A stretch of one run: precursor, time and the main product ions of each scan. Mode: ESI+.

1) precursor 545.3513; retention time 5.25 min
             mz    Relative (%)
       245.0576              11
       300.2993               6
       321.9959              11
       419.2348              19
       478.5240               8
       489.2323              16
       497.5056               7
       527.1993              22
       536.4974             100
       537.3338               6

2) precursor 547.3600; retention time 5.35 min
             mz    Relative (%)
       487.2138              52
       488.5653              13
       489.3710              16
       499.0208              19
       503.0665              16
       511.0974              16
       529.3207             100
       530.3474              77
       538.3584              16
       541.1279              54

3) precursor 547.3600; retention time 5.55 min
             mz    Relative (%)
       431.4256               8
       459.2469              10
       487.2598              44
       488.2435              28
       489.2465               9
       503.2578               8
       529.1989             100
       530.2984              78
       538.1166              81
       538.8543              29

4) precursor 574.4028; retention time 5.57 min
             mz    Relative (%)
       416.3275              12
       487.3429              10
       496.2344               9
       497.2796              16
       514.0555              14
       515.1649              13
       539.2606              29
       556.3979             100
       557.3488              90
       565.6403              10

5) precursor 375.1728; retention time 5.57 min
             mz    Relative (%)
       263.0480              47
       319.1107             100
       375.1740              65

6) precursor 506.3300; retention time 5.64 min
             mz    Relative (%)
       173.9516               9
       240.9408               5
       343.0158               5
       375.1664              13
       376.1769              55
       377.1795              80
       432.2392              25
       433.2422             100
       488.9492              24
       489.3057              50

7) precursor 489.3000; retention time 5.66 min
             mz    Relative (%)
       157.8210               3
       319.1118               4
       320.1128              16
       321.1159              17
       375.1736              11
       376.1770              60
       377.1797             100
       433.2431              15

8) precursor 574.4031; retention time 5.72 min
             mz    Relative (%)
       415.3678               3
       451.4773               4
       497.4223               6
       514.1266               5
       516.3378               5
       539.3318              15
       555.8525              15
       556.4806             100
       557.4641              63
       565.1685               4

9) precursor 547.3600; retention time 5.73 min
             mz    Relative (%)
       475.0432              10
       475.8220               2
       487.2315               3
       488.2503               1
       489.1917               1
       528.6513               1
       529.3940               8
       530.3758               6
       538.1746             100
       538.8614              28

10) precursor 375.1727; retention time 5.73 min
             mz    Relative (%)
       263.0478              46
       319.1105             100
       375.1738              62

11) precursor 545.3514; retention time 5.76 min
             mz    Relative (%)
       413.2723              15
       441.2234              20
       457.1488              17
       471.5434              16
       499.8693              31
       507.4200              20
       509.4521              19
       510.1953              19
       527.5378             100
       536.0861              39

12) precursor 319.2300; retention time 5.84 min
             mz    Relative (%)
       233.1595               8
       259.2279               1
       263.0553             100
       273.1316               1
       283.1995               1
       301.2103              17

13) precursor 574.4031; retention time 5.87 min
             mz    Relative (%)
       452.4590              41
       487.3470              19
       488.2790              33
       497.3325              37
       539.3378              39
       555.4327              19
       556.4716              32
       557.4515             100
       562.7005              20
       568.2831              19

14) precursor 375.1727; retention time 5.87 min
             mz    Relative (%)
       263.0482              51
       264.0515               3
       319.1109             100
       320.1145               8
       375.1743              66

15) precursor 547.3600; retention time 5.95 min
             mz    Relative (%)
       473.0810               8
       475.0488               6
       487.2409              86
       488.3300              30
       489.3343              10
       503.1981               6
       529.3410              97
       530.3734              71
       538.2266             100
       538.9642              43

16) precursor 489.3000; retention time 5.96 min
             mz    Relative (%)
       359.2472               2
       376.2233               3
       377.1993               5
       431.3790               4
       432.3097              26
       433.2715              46
       471.3761             100
       472.3633              97

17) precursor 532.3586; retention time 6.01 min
             mz    Relative (%)
       321.3239               1
       403.2049               2
       431.1585              10
       487.2777              47
       497.2516               1
       515.2957             100

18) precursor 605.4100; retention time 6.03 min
             mz    Relative (%)
       517.5036               3
       528.4432               2
       545.2427              11
       546.3957              22
       547.3967             100
       561.3648               2
       570.3928               2
       587.5085              11
       588.4151              12
       596.6777               7

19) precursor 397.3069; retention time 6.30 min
             mz    Relative (%)
       209.1929               9
       271.2752              10
       309.2401              17
       337.1699              36
       339.2644              13
       351.3569              30
       353.1281              10
       361.2633              11
       379.2442             100
       380.3466              11

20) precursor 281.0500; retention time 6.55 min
             mz    Relative (%)
       168.2038               9
       193.1922               8
       207.2077               9
       221.2493              21
       223.1140              10
       235.1906              16
       239.1260              10
       245.1812              18
       253.2485               8
       263.1863             100

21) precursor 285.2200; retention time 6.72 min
             mz    Relative (%)
       135.0879              10
       161.0957               9
       215.1341               9
       225.0474              12
       227.1833               9
       229.1637              22
       243.1717              34
       257.2379              20
       267.2233              55
       285.2163             100

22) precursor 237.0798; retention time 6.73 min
             mz    Relative (%)
       109.0960               6
       138.1735               9
       177.1944               9
       179.1766              17
       191.1681              11
       195.0862               8
       201.2170               6
       209.1603               8
       219.1891             100
       220.2725               6

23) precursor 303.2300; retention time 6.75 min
             mz    Relative (%)
       135.0742               5
       195.2055              15
       215.1898               6
       243.1665               7
       245.2783               7
       247.2112               4
       257.2512              13
       267.2516              11
       275.2785               6
       285.2156             100

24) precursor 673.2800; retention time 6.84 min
             mz    Relative (%)
       198.9930               2
       331.0872               7
       387.1504              14
       505.0961              10
       561.1590              76
       617.2213             100
       673.2842              37

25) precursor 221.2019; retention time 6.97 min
             mz    Relative (%)
       121.0618               9
       125.1385               9
       159.1608               7
       161.1880               9
       175.1655              17
       177.1068               6
       179.1744              15
       193.1334              15
       203.1144             100
       204.0784               8

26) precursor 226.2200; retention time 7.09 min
             mz    Relative (%)
       100.1243             100
       122.1257               7
       123.1299              25
       124.1154               7
       141.1279              63
       166.1144              51
       167.1665              97
       168.2160               8
       208.2062              56
       209.2531              19

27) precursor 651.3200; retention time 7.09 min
             mz    Relative (%)
       163.1127              11
       219.1755             100
       377.0937               3
       433.1563               2
       539.1989               7
       595.2618              54
       651.3233              16

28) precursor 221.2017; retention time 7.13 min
             mz    Relative (%)
       111.1137               6
       125.1376               6
       151.1782               6
       161.0500              14
       165.1802               9
       175.1848              22
       177.1268              11
       193.1871               9
       203.1283             100
       204.1046               8

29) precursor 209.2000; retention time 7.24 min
             mz    Relative (%)
       109.1354               3
       123.1270               4
       149.0544              25
       151.0803              12
       152.1194              20
       153.1899              10
       165.1857               4
       167.1041              27
       191.1560             100
       192.1807              12

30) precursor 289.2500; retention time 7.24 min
             mz    Relative (%)
       149.1331               2
       175.1487               2
       187.1489               3
       193.1595               4
       201.1647               2
       215.1804               3
       231.2117               2
       245.2274              13
       271.2431              44
       289.2537             100

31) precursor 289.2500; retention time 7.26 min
             mz    Relative (%)
       187.2041               3
       193.1994               3
       201.1643               3
       215.1888               4
       217.2223               3
       231.2370               4
       245.2331              15
       271.2800             100
       271.9004               3
       289.2494              11

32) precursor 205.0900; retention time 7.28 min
             mz    Relative (%)
       121.0884              25
       135.1786              18
       143.1624               7
       145.1134              21
       147.1650               7
       149.1121             100
       159.1305               9
       163.2057              38
       164.1498               4
       198.1063               4

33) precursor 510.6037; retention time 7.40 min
             mz    Relative (%)
       133.0846               5
       134.0909               5
       162.1114               9
       163.1176              50
       164.1237              32
       191.0905              40
       192.0965             100
       193.1025              35
       209.1233               3
       210.1295              78

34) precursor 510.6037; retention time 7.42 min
             mz    Relative (%)
       162.1470               4
       163.1454              12
       191.1132              15
       192.1018              35
       193.0983              13
       209.1530               6
       210.1086             100
       211.0857               5
       463.6548              24
       493.3350               5

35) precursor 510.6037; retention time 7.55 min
             mz    Relative (%)
       133.0845               6
       134.0909               5
       162.1112               9
       163.1174              50
       164.1236              32
       191.0903              42
       192.0964             100
       193.1024              37
       209.1231               3
       210.1294              78

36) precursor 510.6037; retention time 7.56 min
             mz    Relative (%)
       162.0948               3
       163.1145              12
       191.0865              16
       192.0810              35
       193.0944              13
       209.1634               5
       210.1052             100
       211.1054               6
       491.6642              38
       493.4418               5

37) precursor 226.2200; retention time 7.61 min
             mz    Relative (%)
        86.1197              96
       123.1409              11
       126.1570               5
       140.1504              10
       141.1802              57
       154.1638               5
       166.1795              76
       167.1230             100
       184.2018               7
       190.1792               6

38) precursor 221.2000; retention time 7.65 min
             mz    Relative (%)
       113.0870               6
       147.1387               8
       149.1451               9
       165.1198               7
       175.1982              24
       177.1155               6
       185.1871               6
       193.1509              16
       203.1748             100
       204.1476               9

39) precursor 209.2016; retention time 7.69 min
             mz    Relative (%)
       139.1303              14
       149.1564              20
       151.0896               9
       153.1648               9
       163.1258               8
       167.1071              20
       181.1859               9
       182.2067              35
       191.1023             100
       192.1088              31

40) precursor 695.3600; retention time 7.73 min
             mz    Relative (%)
       635.5025               6
       636.5872               6
       637.4368              24
       651.4332               5
       656.7263              11
       659.0589               9
       677.3815              10
       686.6612             100
       687.4698              32
       695.3625              41

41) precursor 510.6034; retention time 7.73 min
             mz    Relative (%)
       133.0846               6
       134.0908               5
       150.0859               3
       162.1113               9
       163.1174              47
       164.1236              31
       191.0904              40
       192.0965             100
       193.1025              35
       210.1295              62

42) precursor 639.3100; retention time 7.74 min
             mz    Relative (%)
       338.0287               3
       393.0880               4
       394.0910               8
       395.0927               6
       525.1806               3
       526.1850              15
       527.1878              29
       582.2483              28
       583.2507             100
       639.3141              17

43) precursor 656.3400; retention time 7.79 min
             mz    Relative (%)
       147.0536               1
       189.1732               2
       478.4362               5
       506.2628               2
       534.3555               1
       597.3921               1
       599.3928               5
       600.3328              11
       628.3312               1
       639.3540             100

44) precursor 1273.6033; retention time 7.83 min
             mz    Relative (%)
       109.1138               5
       263.0197               6
       393.0881               7
       495.2148               5
       525.1819              32
       581.2449             100
       582.2478               5
       633.6082               5
       637.3041              26
       685.1355               5

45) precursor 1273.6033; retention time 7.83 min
             mz    Relative (%)
       469.1276               2
       525.2054              11
       581.2567              36
       637.3400             100
       638.2165               1

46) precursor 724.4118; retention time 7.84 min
             mz    Relative (%)
       472.1771              15
       637.4308              37
       638.4910              15
       659.2987              16
       668.4672              24
       670.3350              18
       691.2961              16
       692.6583              29
       694.3735              21
       706.5323             100

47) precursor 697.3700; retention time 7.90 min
             mz    Relative (%)
       135.0688               4
       238.0538               4
       305.2972               4
       315.3199               4
       440.6574               4
       525.1634              16
       545.4016               5
       581.2421              13
       659.2893             100

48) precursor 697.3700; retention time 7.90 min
             mz    Relative (%)
       625.9801              20
       637.3370              88
       638.4839              11
       641.1199               3
       659.3453             100
       660.3541              19
       667.5858               4
       679.4569               4
       688.4177              30
       689.0378              15

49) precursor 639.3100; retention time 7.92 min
             mz    Relative (%)
       337.0252               2
       338.0276               3
       393.0872               6
       394.0910               8
       395.0933               6
       526.1849              15
       527.1877              29
       582.2484              25
       583.2506             100
       639.3144              16

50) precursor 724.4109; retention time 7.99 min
             mz    Relative (%)
       604.4752              13
       639.0729              37
       648.4774              27
       663.6282              14
       664.4074              27
       665.2889              20
       666.6074              21
       685.9779              25
       706.5629             100
       707.6271              56

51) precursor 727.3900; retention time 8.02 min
             mz    Relative (%)
       145.1223               1
       194.0186               1
       313.1190               1
       369.1841              12
       557.2054               6
       613.2707              39
       614.2726               6
       669.3341             100
       670.3376              19
       727.3876              21

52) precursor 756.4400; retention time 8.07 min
             mz    Relative (%)
       133.0865               4
       369.1852              14
       370.1872               2
       462.1489               2
       557.2028               6
       613.2717              48
       614.2736               8
       669.3345             100
       670.3388              16
       756.4367              20

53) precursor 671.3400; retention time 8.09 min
             mz    Relative (%)
       181.0268              22
       313.1214              22
       369.1844              60
       370.1874              81
       371.1901              21
       558.2123              51
       559.2145              21
       614.2751             100
       615.2772              51
       671.3407              30

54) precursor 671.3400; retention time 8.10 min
             mz    Relative (%)
       369.2371               3
       370.2446               4
       557.2930               1
       558.2859               4
       614.2747             100
       615.1833              19

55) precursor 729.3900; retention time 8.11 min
             mz    Relative (%)
       369.1834              27
       370.1852              29
       371.1885              10
       558.2109              11
       613.2704              29
       614.2743              78
       615.2770              35
       669.3344              23
       670.3376             100
       671.3408              56

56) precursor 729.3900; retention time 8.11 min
             mz    Relative (%)
       669.5771              24
       670.4273             100
       671.3893              17

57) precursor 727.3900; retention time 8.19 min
             mz    Relative (%)
       105.0790               2
       176.8157               2
       302.8395               2
       369.1834              10
       557.2053               6
       609.1099               3
       613.2713              35
       651.4148               2
       669.3340             100
       727.3850              47

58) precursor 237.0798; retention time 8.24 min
             mz    Relative (%)
       123.0726               5
       159.1872               4
       163.1980               3
       177.1624               5
       179.1731              11
       191.2116               7
       195.2199               8
       201.1710               7
       219.1988             100
       220.2110               4

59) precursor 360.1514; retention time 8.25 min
             mz    Relative (%)
       133.0903               8
       150.1048              10
       300.1790               8
       311.1273              35
       324.3614               6
       325.1836              12
       328.2749              10
       341.3238               6
       342.2548              30
       343.1490             100

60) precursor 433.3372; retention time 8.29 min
             mz    Relative (%)
       133.1087               9
       162.1111              20
       163.1174              65
       191.1125               8
       204.0998               6
       205.1059             100
       206.1120              94
       223.1389              63
       372.3107               5
       373.3166              22

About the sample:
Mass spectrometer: LTQ Velos ETD
Study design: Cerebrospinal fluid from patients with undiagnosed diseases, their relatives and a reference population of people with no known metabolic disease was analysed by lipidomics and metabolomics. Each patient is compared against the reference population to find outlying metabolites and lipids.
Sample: method: LC-MS/MS lipidomics, positive mode; run type: pooled QC
Data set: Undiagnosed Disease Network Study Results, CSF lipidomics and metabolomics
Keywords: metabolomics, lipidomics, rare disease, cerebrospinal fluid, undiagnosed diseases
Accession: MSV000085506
